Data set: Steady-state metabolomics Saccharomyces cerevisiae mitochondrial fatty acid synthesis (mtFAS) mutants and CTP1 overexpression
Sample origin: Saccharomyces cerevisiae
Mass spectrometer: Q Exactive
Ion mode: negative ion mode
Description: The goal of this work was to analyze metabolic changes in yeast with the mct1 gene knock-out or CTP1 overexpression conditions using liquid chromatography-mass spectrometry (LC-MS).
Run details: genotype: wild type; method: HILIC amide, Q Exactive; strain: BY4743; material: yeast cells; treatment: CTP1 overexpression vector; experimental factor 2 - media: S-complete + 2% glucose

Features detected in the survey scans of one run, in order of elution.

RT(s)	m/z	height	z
366	569.274	2.0e7	1
366	612.316	7.3e6	1
366	543.258	5.3e6	1
366	217.003	3.6e6	-
366	134.895	1.5e7	-
366	136.892	4.8e6	-
366	133.051	1.0e7	-
366	134.048	7.0e6	-
366	122.025	5.3e6	-
366	116.929	3.6e6	-
366	83.025	3.5e6	-
367	106.041	1.3e7	1
367	109.041	3.9e6	-
367	83.025	2.9e6	-
367	91.030	2.9e6	-
368	134.895	1.5e7	-
368	133.051	1.3e7	-
368	122.025	7.4e6	1
369	217.003	3.6e6	-
370	133.051	1.3e7	-
370	122.025	7.0e6	1
370	106.041	1.5e7	1
370	85.004	4.9e6	-
370	96.960	3.6e6	-
370	98.025	3.5e6	1
370	109.041	6.6e6	1
370	83.025	5.0e6	1
370	91.030	3.8e6	-
370	148.052	2.8e6	-
371	85.005	3.3e6	-
371	155.010	1.3e7	1
373	134.895	8.6e6	-
373	133.051	4.2e6	-
373	254.935	1.5e7	-
373	333.009	4.9e6	1
373	210.945	4.4e6	-
373	487.195	3.6e6	1
375	106.041	8.2e6	1
375	85.004	4.2e6	-
376	210.945	5.9e6	-
376	133.051	5.8e6	1
376	134.895	5.8e6	-
376	85.004	4.9e6	1
376	89.025	4.2e6	-
376	109.041	3.0e6	-
377	106.041	8.1e6	-
377	109.041	2.9e6	-
379	254.935	1.6e7	-
380	134.895	1.1e7	-
380	89.025	9.4e6	1
380	133.051	4.6e6	-
380	98.025	3.6e6	1
380	136.892	3.4e6	-
380	106.041	1.3e7	1
380	109.041	6.0e6	1
380	83.025	4.1e6	1
380	91.030	3.0e6	-
382	155.010	1.4e7	-
382	106.041	9.5e6	-
382	109.041	4.0e6	-
383	89.025	6.2e6	-
384	134.895	9.0e6	-
385	106.041	1.7e7	1
385	109.041	5.5e6	1
385	83.025	3.8e6	-
385	91.030	3.7e6	1
385	134.895	1.6e7	-
385	89.025	8.5e6	-
385	136.892	4.6e6	-
385	133.051	4.6e6	-
385	176.002	3.4e6	-
385	98.025	3.2e6	-
387	111.020	1.1e7	1
387	155.010	6.3e6	-
387	89.025	6.1e6	1
387	133.051	3.3e6	-
387	85.004	3.0e6	-
387	98.025	2.8e6	-
387	106.041	8.3e6	-
387	109.041	3.7e6	-
387	83.025	2.9e6	-
389	111.020	7.4e6	1
389	155.010	4.3e6	1
389	89.025	2.9e6	-
389	106.041	1.1e7	1
389	109.041	4.1e6	-
389	98.025	3.4e6	-
389	134.047	3.2e6	1
389	116.929	3.2e6	-
389	201.026	3.2e6	-
389	83.025	3.1e6	-
390	106.041	8.3e6	-
390	111.020	4.7e6	-
390	109.041	3.6e6	-
390	83.025	2.8e6	-
391	134.895	8.8e6	-
391	111.020	6.3e6	-
391	133.051	3.2e6	-
395	188.093	1.1e7	-
395	106.041	9.0e6	-
395	109.041	3.7e6	-
396	385.178	3.4e6	1
396	201.026	3.4e6	-
396	116.929	3.0e6	-
397	106.041	1.3e7	1
397	109.041	4.4e6	1
397	83.025	3.4e6	-
397	91.030	3.0e6	1
397	111.020	3.2e6	-
397	134.895	8.4e6	-
397	218.103	7.7e6	1
399	218.103	1.2e7	-
399	106.041	5.3e6	-
399	109.041	3.4e6	1
402	134.895	1.0e7	-
402	188.093	7.2e6	1
402	111.020	4.2e6	1
402	318.029	4.0e6	1
402	116.929	3.3e6	-
402	136.892	3.2e6	-
402	201.026	3.3e6	1
403	106.041	2.0e7	1
403	109.041	9.6e6	1
403	83.025	6.4e6	1
403	91.030	5.6e6	1
403	98.025	5.1e6	1
403	148.052	4.0e6	1
403	132.057	3.9e6	1
403	122.036	3.7e6	-
403	134.036	3.6e6	1
403	124.052	3.0e6	-
403	136.052	3.0e6	-
403	85.004	3.0e6	-
404	134.895	8.5e6	-
404	160.062	4.8e6	-
404	172.062	3.4e6	1
405	106.041	1.0e7	-
405	109.041	6.7e6	-
405	83.025	3.8e6	-
405	98.025	3.6e6	1
405	91.030	3.0e6	-
405	117.020	2.8e6	-
405	111.020	4.2e6	-
406	160.062	2.1e7	1
406	172.062	7.1e6	1
406	74.025	4.7e6	-
406	116.036	4.1e6	-
406	157.062	3.4e6	-
406	188.093	6.6e6	-
406	218.103	5.6e6	1
407	103.056	3.0e6	1
407	159.093	3.6e6	-
408	134.895	1.6e7	-
408	116.929	6.9e6	-
408	116.051	6.7e6	1
408	136.892	5.0e6	-
408	132.868	4.1e6	-
409	111.020	5.4e6	-
409	160.062	4.8e6	-
409	74.025	4.4e6	-
409	116.036	4.1e6	-
409	116.051	8.1e6	-
410	106.041	1.2e7	1
410	83.025	3.8e6	-
410	116.051	1.7e7	1
410	180.067	6.2e6	-
411	219.077	8.6e6	1
411	231.077	4.1e6	1
411	192.067	3.6e6	-
411	111.020	2.1e7	-
411	109.041	1.7e7	1
411	116.929	1.1e7	-
411	115.921	1.1e7	-
411	116.036	1.1e7	-
411	136.892	9.8e6	-
411	74.025	8.4e6	-
411	241.007	8.0e6	-
411	75.009	8.0e6	-
411	100.934	7.2e6	-
411	188.093	6.0e6	-
411	132.868	5.5e6	-
411	126.020	5.1e6	-
411	337.040	4.2e6	-
411	135.895	4.0e6	-
411	72.009	3.8e6	-
412	103.056	1.8e7	-
412	159.093	1.3e7	1
412	142.066	5.5e6	-
413	114.020	1.2e7	-
413	106.041	4.6e6	-
413	159.030	3.3e6	-
414	315.058	1.8e7	-
414	337.040	1.4e7	1
414	194.950	1.2e7	-
414	96.009	5.2e6	-
414	114.033	4.0e6	-
414	315.120	3.8e6	-
414	159.030	2.9e6	-
415	116.051	1.4e7	-
415	106.041	1.1e7	-
415	159.093	6.4e6	1
415	142.066	5.0e6	1
415	109.041	4.7e6	-
415	192.067	3.6e6	1
415	219.077	7.1e6	-
415	144.046	3.5e6	-
415	180.067	3.3e6	1
416	315.058	1.6e7	-
416	114.020	1.5e7	-
416	158.082	1.2e7	-
416	111.020	7.7e6	-
416	158.023	3.6e6	-
416	155.010	3.4e6	-
416	70.030	3.3e6	-
417	448.196	6.2e6	-
417	482.180	4.9e6	-
417	344.039	4.2e6	-
417	521.191	3.7e6	-
417	377.122	3.1e6	-
418	103.056	4.4e6	-
418	106.041	1.0e7	-
418	111.020	9.5e6	-
418	114.020	8.2e6	-
418	109.041	5.5e6	-
418	146.082	4.3e6	-
419	337.040	6.1e6	-
419	344.040	3.7e6	-
419	315.050	1.2e7	1
419	238.940	1.2e7	-
419	298.963	8.2e6	1
419	482.181	3.5e6	-
419	521.191	3.2e6	-
419	199.969	2.9e6	-
419	114.020	2.1e7	-
419	227.960	1.3e7	-
419	315.058	6.8e6	-
419	194.950	6.7e6	-
419	287.052	5.6e6	-
419	175.061	5.4e6	-
419	96.009	4.3e6	-
419	70.030	3.8e6	-
419	158.023	3.8e6	-
420	146.082	6.5e6	-
420	134.036	3.4e6	-
420	90.010	2.9e6	-
422	203.083	2.1e7	-
422	116.929	8.1e6	-
424	116.929	2.0e7	-
424	203.083	2.0e7	-
425	146.082	6.3e6	-
425	106.041	5.8e6	-
425	171.067	3.4e6	-
425	203.083	1.5e7	1
425	99.926	7.0e6	-
425	188.093	3.3e6	-
425	98.025	3.1e6	-
426	130.083	1.3e7	-
426	132.092	6.0e6	-
427	448.196	7.0e6	-
427	377.122	3.2e6	-
428	85.004	4.6e6	-
428	111.020	1.4e7	1
428	116.929	1.3e7	-
428	115.921	1.3e7	-
428	243.062	1.1e7	1
428	100.934	7.1e6	-
428	199.038	6.5e6	-
428	175.061	6.5e6	-
428	256.951	5.2e6	-
428	287.052	3.6e6	-
428	155.010	3.5e6	-
429	106.041	7.6e6	-
429	299.137	4.3e6	-
429	136.892	1.4e7	-
429	135.895	4.8e6	-
430	128.040	8.6e6	-
430	209.950	8.3e6	-
430	111.020	4.7e6	-
430	228.960	3.3e6	-
431	131.095	4.4e6	-
431	98.025	2.9e6	-
431	106.041	1.0e7	-
431	109.041	5.7e6	1
431	83.025	4.2e6	-
431	91.030	3.8e6	-
431	122.036	3.4e6	-
431	148.052	3.3e6	-
431	134.036	3.1e6	-
432	111.020	5.4e6	-
432	158.082	1.4e7	-
432	134.047	3.3e6	1
432	203.083	7.8e6	-
433	282.084	1.1e7	1
433	131.095	4.3e6	-
433	111.020	4.1e6	-
433	299.138	3.8e6	1
435	111.020	4.6e6	-
436	109.041	4.2e6	-
436	132.057	3.9e6	-
436	91.030	3.2e6	-
436	120.057	2.9e6	-
437	113.036	1.7e7	-
437	283.164	4.6e6	-
437	111.020	3.6e6	-
438	130.083	8.5e6	-
438	106.041	1.2e7	-
438	109.041	3.5e6	-
438	83.025	3.0e6	-
439	111.020	3.3e6	-
440	279.059	3.4e6	-
440	111.020	3.0e6	-
440	209.950	1.2e7	-
440	136.892	9.4e6	-
440	256.950	5.9e6	-
440	131.095	5.4e6	-
440	199.038	4.9e6	-
440	228.960	4.6e6	1
440	135.895	3.5e6	-
440	225.966	3.0e6	-
441	106.041	6.8e6	-
442	130.083	6.4e6	-
442	148.044	9.1e6	-
442	136.892	8.8e6	-
442	256.951	4.7e6	-
442	111.020	3.7e6	-
442	228.960	3.6e6	-
442	175.061	3.6e6	-
443	130.084	6.1e6	-
443	219.077	9.2e6	-
444	106.041	1.0e7	-
447	111.020	3.3e6	-
448	242.003	4.0e6	-
449	128.039	1.6e7	1
449	209.950	8.6e6	-
449	308.099	7.8e6	-
449	326.124	7.8e6	1
449	236.093	7.1e6	1
449	116.929	7.0e6	-
449	367.105	5.9e6	1
449	123.057	5.0e6	1
449	360.141	4.4e6	1
449	115.921	4.4e6	-
449	175.061	3.9e6	1
449	135.895	3.9e6	-
449	179.056	3.4e6	-
449	228.960	3.3e6	-
449	111.020	3.3e6	1
449	100.934	2.9e6	-
450	100.041	3.0e6	-
450	111.020	3.0e6	-
453	130.091	9.6e6	-
453	149.047	5.3e6	-
453	111.020	3.1e6	-
453	236.093	8.5e6	-
453	89.025	3.4e6	-
453	319.077	3.0e6	-
454	209.950	1.1e7	-
454	367.105	6.1e6	1
454	360.141	4.4e6	1
454	100.934	4.3e6	-
454	115.921	7.0e6	-
454	150.040	4.3e6	-
455	106.041	3.4e6	-
455	94.981	4.2e6	-
455	100.041	3.9e6	-
456	308.099	1.5e7	1
456	209.950	8.4e6	-
456	279.060	7.1e6	-
456	326.124	7.0e6	-
456	213.013	5.0e6	-
456	179.056	4.1e6	-
456	278.981	3.2e6	-
456	299.068	3.0e6	-
459	201.026	4.7e6	-
459	203.083	4.4e6	1
459	217.003	3.5e6	-
460	128.032	2.9e6	-
461	106.041	4.3e6	-
461	136.892	6.0e6	-
461	228.960	3.8e6	1
464	213.013	4.7e6	-
465	203.083	6.5e6	-
469	106.041	6.2e6	-
469	217.003	6.1e6	-
470	106.041	9.8e6	-
470	201.026	7.4e6	1
475	187.109	3.2e6	-
475	180.073	3.4e6	-
475	231.099	6.1e6	-
478	265.044	9.6e6	-
478	428.131	3.8e6	-
478	153.067	3.3e6	-
479	111.020	1.7e7	-
479	203.083	1.5e7	-
479	236.093	1.4e7	1
479	116.929	1.2e7	-
479	279.992	9.4e6	-
479	365.135	8.6e6	-
479	217.991	6.7e6	-
479	400.100	6.3e6	-
